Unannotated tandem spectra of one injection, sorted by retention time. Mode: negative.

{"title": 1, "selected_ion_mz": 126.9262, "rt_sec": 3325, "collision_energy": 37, "mz": [126.9050, 127.0496], "intensity": [100, 1]}

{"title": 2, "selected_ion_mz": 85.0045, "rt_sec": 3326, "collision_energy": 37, "mz": [51.0293, 64.1311, 69.4169, 72.4250, 85.0043], "intensity": [5, 5, 6, 8, 100]}

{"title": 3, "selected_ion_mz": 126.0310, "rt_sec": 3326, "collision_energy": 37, "mz": [55.7337, 69.5774, 70.8753, 89.4309, 96.5148, 97.3890, 105.6776, 105.8898, 111.6010, 111.6245], "intensity": [13, 13, 100, 11, 15, 19, 16, 14, 14, 13]}

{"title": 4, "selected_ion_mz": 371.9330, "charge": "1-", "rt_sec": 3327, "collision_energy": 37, "mz": [126.9051], "intensity": [100]}

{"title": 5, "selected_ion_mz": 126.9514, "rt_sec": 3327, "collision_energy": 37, "mz": [126.9051, 127.0481], "intensity": [100, 1]}

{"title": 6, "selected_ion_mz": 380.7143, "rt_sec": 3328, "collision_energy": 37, "mz": [126.9052, 380.7150], "intensity": [100, 12]}

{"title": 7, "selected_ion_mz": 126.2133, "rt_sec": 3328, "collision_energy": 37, "mz": [71.7380, 72.5570, 126.2148], "intensity": [41, 60, 100]}

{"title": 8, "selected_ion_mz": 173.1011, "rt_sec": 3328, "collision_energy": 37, "mz": [85.0295, 117.8351, 150.1427, 164.8442, 173.1011], "intensity": [87, 53, 64, 55, 100]}

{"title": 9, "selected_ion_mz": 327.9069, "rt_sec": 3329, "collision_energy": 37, "mz": [126.9052], "intensity": [100]}

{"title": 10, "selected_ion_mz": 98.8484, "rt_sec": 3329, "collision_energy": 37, "mz": [82.9543], "intensity": [100]}

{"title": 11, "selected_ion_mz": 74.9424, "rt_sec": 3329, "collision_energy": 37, "mz": [72.9933], "intensity": [100]}

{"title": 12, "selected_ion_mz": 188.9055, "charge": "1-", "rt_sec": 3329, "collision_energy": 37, "mz": [71.3293, 97.3175, 126.9055, 134.4660, 140.7339], "intensity": [100, 18, 35, 18, 20]}

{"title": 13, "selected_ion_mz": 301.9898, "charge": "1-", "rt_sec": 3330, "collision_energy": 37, "mz": [51.8050, 62.7371, 66.3789, 72.6349, 75.5017, 80.4830, 97.3237, 125.4148, 126.9051, 154.7680, 210.2426], "intensity": [4, 3, 4, 8, 4, 6, 4, 5, 100, 4, 4]}

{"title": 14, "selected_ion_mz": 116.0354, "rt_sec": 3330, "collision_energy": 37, "mz": [56.9536, 89.0142], "intensity": [58, 100]}

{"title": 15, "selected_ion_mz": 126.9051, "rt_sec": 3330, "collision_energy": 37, "mz": [126.9050], "intensity": [100]}

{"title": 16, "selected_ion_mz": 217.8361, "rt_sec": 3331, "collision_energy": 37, "mz": [52.0424, 126.9050, 174.8643, 217.8362], "intensity": [3, 50, 3, 100]}

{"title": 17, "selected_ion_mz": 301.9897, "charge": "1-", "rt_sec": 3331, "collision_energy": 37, "mz": [102.0562, 126.9051], "intensity": [4, 100]}

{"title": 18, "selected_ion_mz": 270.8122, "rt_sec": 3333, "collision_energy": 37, "mz": [126.9052], "intensity": [100]}

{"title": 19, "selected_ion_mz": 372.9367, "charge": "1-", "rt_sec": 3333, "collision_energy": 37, "mz": [70.8302, 126.9051], "intensity": [8, 100]}

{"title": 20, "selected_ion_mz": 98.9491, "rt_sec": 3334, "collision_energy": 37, "mz": [82.9542, 98.9491], "intensity": [5, 100]}

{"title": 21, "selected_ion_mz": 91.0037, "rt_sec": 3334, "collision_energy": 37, "mz": [62.2316, 66.0067, 69.3540], "intensity": [92, 100, 93]}

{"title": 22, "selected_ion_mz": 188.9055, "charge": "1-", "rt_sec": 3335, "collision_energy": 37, "mz": [66.2141, 70.8703, 79.9649, 97.3834, 119.8155, 174.8900], "intensity": [8, 68, 9, 13, 8, 100]}

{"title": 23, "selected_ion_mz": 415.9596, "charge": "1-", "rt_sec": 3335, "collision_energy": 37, "mz": [126.9052], "intensity": [100]}

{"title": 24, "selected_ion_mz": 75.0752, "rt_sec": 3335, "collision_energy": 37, "mz": [72.9931, 75.0748], "intensity": [100, 10]}

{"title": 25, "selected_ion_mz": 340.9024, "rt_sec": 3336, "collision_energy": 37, "mz": [65.3958, 66.5826, 68.8739, 72.1566, 87.6540, 106.0865, 126.9048, 129.2666, 155.1240], "intensity": [6, 7, 6, 12, 7, 6, 100, 6, 7]}

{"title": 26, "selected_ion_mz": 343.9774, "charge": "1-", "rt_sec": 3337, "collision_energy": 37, "mz": [51.2127, 72.4156, 98.9492, 113.2025, 158.7435, 168.8268, 239.5514, 248.3914], "intensity": [3, 5, 100, 3, 3, 3, 4, 3]}

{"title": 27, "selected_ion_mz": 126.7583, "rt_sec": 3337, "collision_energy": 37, "mz": [126.9052], "intensity": [100]}

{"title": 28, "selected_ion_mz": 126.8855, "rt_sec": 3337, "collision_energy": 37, "mz": [126.9051, 127.0510], "intensity": [100, 1]}

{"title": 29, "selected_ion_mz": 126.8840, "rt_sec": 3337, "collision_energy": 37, "mz": [126.9050, 127.0511], "intensity": [100, 1]}

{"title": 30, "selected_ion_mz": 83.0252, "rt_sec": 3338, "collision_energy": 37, "mz": [60.6284, 64.0516, 71.2558, 83.0251], "intensity": [4, 4, 25, 100]}

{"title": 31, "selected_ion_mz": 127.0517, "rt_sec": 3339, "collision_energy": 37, "mz": [126.9052], "intensity": [100]}

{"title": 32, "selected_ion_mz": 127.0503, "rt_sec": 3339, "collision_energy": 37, "mz": [126.9051], "intensity": [100]}

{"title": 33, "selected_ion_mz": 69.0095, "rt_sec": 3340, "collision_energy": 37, "mz": [57.7954, 58.2003, 63.5008, 69.0095], "intensity": [16, 17, 16, 100]}

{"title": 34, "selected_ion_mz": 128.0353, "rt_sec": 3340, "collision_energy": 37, "mz": [59.1840, 101.2641, 108.2989, 128.0355], "intensity": [42, 43, 42, 100]}

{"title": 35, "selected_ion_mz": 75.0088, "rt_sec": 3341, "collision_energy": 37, "mz": [72.9931, 75.0088], "intensity": [8, 100]}

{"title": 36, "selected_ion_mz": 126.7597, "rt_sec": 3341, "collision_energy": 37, "mz": [126.9051], "intensity": [100]}

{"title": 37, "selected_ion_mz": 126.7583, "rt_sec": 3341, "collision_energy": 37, "mz": [126.9050, 127.0495], "intensity": [100, 1]}

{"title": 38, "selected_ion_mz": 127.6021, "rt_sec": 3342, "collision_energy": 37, "mz": [72.6027, 85.1787], "intensity": [85, 100]}

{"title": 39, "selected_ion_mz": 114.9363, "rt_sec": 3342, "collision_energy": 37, "mz": [59.6073, 61.5272, 62.5941, 72.1239, 75.8874, 114.9365], "intensity": [2, 2, 2, 5, 2, 100]}

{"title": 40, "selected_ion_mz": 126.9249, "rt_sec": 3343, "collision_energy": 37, "mz": [126.9052], "intensity": [100]}

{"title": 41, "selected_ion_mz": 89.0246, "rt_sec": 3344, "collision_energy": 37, "mz": [63.5498, 89.0244], "intensity": [21, 100]}

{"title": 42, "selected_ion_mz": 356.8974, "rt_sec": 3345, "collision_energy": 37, "mz": [126.9049], "intensity": [100]}

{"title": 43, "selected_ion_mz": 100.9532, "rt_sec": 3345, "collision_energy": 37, "mz": [84.9512], "intensity": [100]}

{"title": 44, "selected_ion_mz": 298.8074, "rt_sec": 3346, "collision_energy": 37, "mz": [54.4065, 69.6732, 74.3166, 76.2398, 85.2913, 105.6391, 126.9047, 130.2887, 130.4991, 218.9279, 241.9973], "intensity": [20, 24, 24, 22, 21, 23, 100, 21, 25, 22, 22]}

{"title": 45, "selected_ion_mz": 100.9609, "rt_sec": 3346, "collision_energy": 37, "mz": [84.9512], "intensity": [100]}

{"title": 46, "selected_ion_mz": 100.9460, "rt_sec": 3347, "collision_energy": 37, "mz": [84.9513, 100.9462], "intensity": [4, 100]}

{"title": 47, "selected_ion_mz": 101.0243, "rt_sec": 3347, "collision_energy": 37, "mz": [84.9512], "intensity": [100]}

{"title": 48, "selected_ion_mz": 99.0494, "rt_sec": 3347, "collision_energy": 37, "mz": [82.9542, 99.0480], "intensity": [100, 20]}

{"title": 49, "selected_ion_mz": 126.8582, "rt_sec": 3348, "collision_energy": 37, "mz": [126.9051, 127.0480], "intensity": [100, 1]}

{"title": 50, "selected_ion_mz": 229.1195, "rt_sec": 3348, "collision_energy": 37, "mz": [85.0293, 101.9244, 134.9865, 152.8618, 229.1193], "intensity": [69, 71, 47, 56, 100]}

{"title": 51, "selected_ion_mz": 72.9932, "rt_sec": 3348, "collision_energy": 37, "mz": [71.9864, 72.9932], "intensity": [69, 100]}

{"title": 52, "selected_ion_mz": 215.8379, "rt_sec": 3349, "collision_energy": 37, "mz": [99.9261, 126.9052, 165.9007, 215.8378], "intensity": [2, 56, 2, 100]}

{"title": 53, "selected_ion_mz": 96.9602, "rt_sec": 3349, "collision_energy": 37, "mz": [51.3671, 56.3499, 65.4570, 71.3651, 71.5041, 79.9574, 80.3998, 94.7456, 96.9601], "intensity": [2, 2, 3, 2, 10, 5, 2, 3, 100]}

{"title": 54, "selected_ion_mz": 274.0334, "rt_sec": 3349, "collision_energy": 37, "mz": [59.0268, 64.0230, 71.0187, 98.9490, 104.0550, 160.1510, 258.0348], "intensity": [10, 8, 49, 100, 10, 9, 9]}

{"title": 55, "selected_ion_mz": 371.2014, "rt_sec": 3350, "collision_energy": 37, "mz": [64.1894, 74.1714, 74.7130, 85.2249, 87.6272, 126.9052, 159.2343, 177.6427], "intensity": [4, 4, 4, 4, 4, 100, 4, 4]}

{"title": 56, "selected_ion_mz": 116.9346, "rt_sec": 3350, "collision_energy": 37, "mz": [73.0295, 86.0678, 103.0273, 116.9349], "intensity": [45, 6, 6, 100]}

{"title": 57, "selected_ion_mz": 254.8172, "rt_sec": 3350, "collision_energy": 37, "mz": [72.6313, 126.9051, 254.8179], "intensity": [3, 100, 12]}

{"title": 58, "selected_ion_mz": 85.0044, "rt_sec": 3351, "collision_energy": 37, "mz": [55.6591, 56.8886, 57.9933, 70.8761, 85.0045], "intensity": [4, 4, 7, 33, 100]}

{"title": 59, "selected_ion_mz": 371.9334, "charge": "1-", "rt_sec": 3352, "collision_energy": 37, "mz": [126.9052], "intensity": [100]}

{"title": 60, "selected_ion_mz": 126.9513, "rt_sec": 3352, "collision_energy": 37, "mz": [126.9050, 127.0482], "intensity": [100, 1]}

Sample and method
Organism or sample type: Mus musculus
Acquired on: Thermo Q Exactive Plus Orbitrap
Sample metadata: treatment: 5 mM glutamine resupply after glutamine-free medium; material: primary hepatocytes; genotype: wild type; time: 60 min after glutamine; chromatography: Other; HILICpak VT50 2D column (150 mm x 2.0 mm, 5 µm particle size, Shodex, Japan)
Dataset: GLS2KO vs WT mouse hepatocytes
